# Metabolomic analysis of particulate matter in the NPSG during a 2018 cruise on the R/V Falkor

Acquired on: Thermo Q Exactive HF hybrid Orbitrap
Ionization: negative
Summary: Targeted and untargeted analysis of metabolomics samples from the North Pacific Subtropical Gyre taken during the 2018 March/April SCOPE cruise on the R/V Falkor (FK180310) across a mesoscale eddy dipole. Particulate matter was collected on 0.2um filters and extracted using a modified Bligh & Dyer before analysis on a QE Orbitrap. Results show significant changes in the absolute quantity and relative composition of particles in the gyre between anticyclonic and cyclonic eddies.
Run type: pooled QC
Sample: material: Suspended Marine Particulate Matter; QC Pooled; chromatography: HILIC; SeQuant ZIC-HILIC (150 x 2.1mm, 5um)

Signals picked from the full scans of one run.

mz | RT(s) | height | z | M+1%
192.972 | 512 | 1.2e5 | - | -
60.974 | 513 | 1.6e5 | - | -
191.975 | 513 | 1.1e5 | - | -
206.952 | 513 | 8.4e4 | - | -
61.027 | 513 | 1.9e5 | - | -
134.960 | 514 | 2.3e5 | - | -
148.961 | 515 | 1.8e5 | - | -
227.305 | 515 | 1.3e5 | - | -
171.138 | 515 | 9.2e4 | - | -
82.029 | 516 | 4.9e5 | - | -
107.024 | 516 | 2.3e5 | - | -
263.114 | 516 | 1.4e5 | - | -
133.984 | 517 | 2.8e5 | - | -
346.872 | 518 | 3.1e5 | - | -
348.870 | 518 | 2.0e5 | - | -
125.899 | 518 | 1.1e5 | - | -
273.135 | 518 | 1.1e5 | - | -
257.734 | 519 | 3.7e5 | - | -
261.729 | 519 | 1.7e5 | - | -
213.073 | 519 | 9.2e4 | - | -
96.056 | 519 | 9.0e4 | - | -
120.056 | 520 | 5.5e5 | - | -
130.040 | 520 | 4.6e5 | - | -
134.035 | 520 | 4.1e5 | - | -
96.911 | 520 | 4.1e5 | - | -
148.051 | 520 | 3.6e5 | - | -
163.062 | 520 | 3.3e5 | - | -
121.051 | 520 | 3.3e5 | - | -
150.066 | 520 | 3.1e5 | - | -
134.981 | 520 | 2.7e5 | - | -
186.078 | 520 | 2.4e5 | - | -
146.071 | 520 | 1.6e5 | - | -
255.736 | 520 | 1.5e5 | - | -
149.046 | 520 | 1.4e5 | - | -
133.051 | 521 | 3.3e5 | - | -
133.040 | 521 | 1.3e5 | - | -
226.761 | 521 | 1.3e5 | - | -
198.078 | 521 | 1.2e5 | - | -
137.939 | 521 | 1.1e5 | - | -
224.763 | 522 | 4.6e5 | - | -
123.901 | 522 | 3.5e5 | - | -
253.093 | 522 | 1.2e5 | - | -
118.040 | 523 | 4.5e5 | - | -
259.732 | 523 | 3.5e5 | - | -
185.082 | 523 | 1.1e5 | - | -
157.015 | 524 | 8.6e4 | - | -
60.957 | 524 | 2.0e5 | - | -
180.812 | 525 | 2.6e5 | - | -
187.097 | 525 | 7.9e4 | - | -
178.815 | 526 | 5.6e5 | - | -
176.817 | 526 | 4.2e5 | - | -
105.959 | 526 | 1.0e5 | - | -
213.149 | 526 | 9.7e4 | - | -
263.114 | 528 | 1.0e5 | - | -
208.940 | 528 | 8.3e4 | - | -
213.784 | 529 | 2.6e5 | - | -
61.027 | 529 | 2.5e5 | - | -
215.781 | 529 | 2.1e5 | - | -
211.786 | 529 | 1.4e5 | - | -
260.731 | 529 | 8.6e4 | - | -
189.077 | 530 | 2.0e5 | - | -
144.056 | 530 | 1.9e5 | - | -
198.078 | 530 | 1.8e5 | - | -
61.017 | 530 | 1.6e5 | - | -
172.062 | 530 | 1.5e5 | - | -
146.071 | 530 | 1.3e5 | - | -
134.894 | 530 | 1.1e5 | - | -
116.024 | 530 | 9.8e4 | - | -
134.071 | 530 | 8.1e4 | - | -
60.870 | 531 | 4.1e5 | - | -
162.840 | 531 | 1.1e5 | - | -
99.044 | 531 | 9.3e4 | - | -
171.831 | 532 | 2.1e5 | - | -
216.898 | 532 | 8.7e4 | - | -
220.894 | 532 | 8.6e4 | - | -
210.938 | 532 | 8.6e4 | - | -
195.810 | 532 | 8.4e4 | - | -
108.019 | 533 | 1.3e5 | - | -
138.066 | 533 | 1.2e5 | - | -
65.997 | 534 | 1.8e5 | - | -
125.034 | 534 | 1.4e5 | - | -
61.009 | 534 | 1.2e5 | - | -
169.833 | 535 | 3.7e5 | - | -
167.836 | 535 | 3.4e5 | - | -
273.098 | 535 | 9.2e4 | - | -
161.046 | 535 | 8.3e4 | - | -
137.035 | 535 | 8.0e4 | - | -
114.019 | 535 | 7.5e4 | - | -
233.103 | 536 | 7.9e4 | - | -
138.874 | 537 | 2.4e5 | - | -
264.737 | 537 | 8.2e4 | - | -
60.978 | 538 | 9.5e4 | - | -
220.786 | 540 | 3.8e5 | - | -
216.791 | 540 | 2.5e5 | - | -
152.947 | 540 | 1.5e5 | - | -
374.869 | 540 | 5.5e4 | - | -
61.001 | 541 | 5.4e5 | - | -
218.789 | 541 | 5.3e5 | - | -
60.870 | 541 | 4.2e5 | - | -
178.833 | 541 | 2.9e5 | - | -
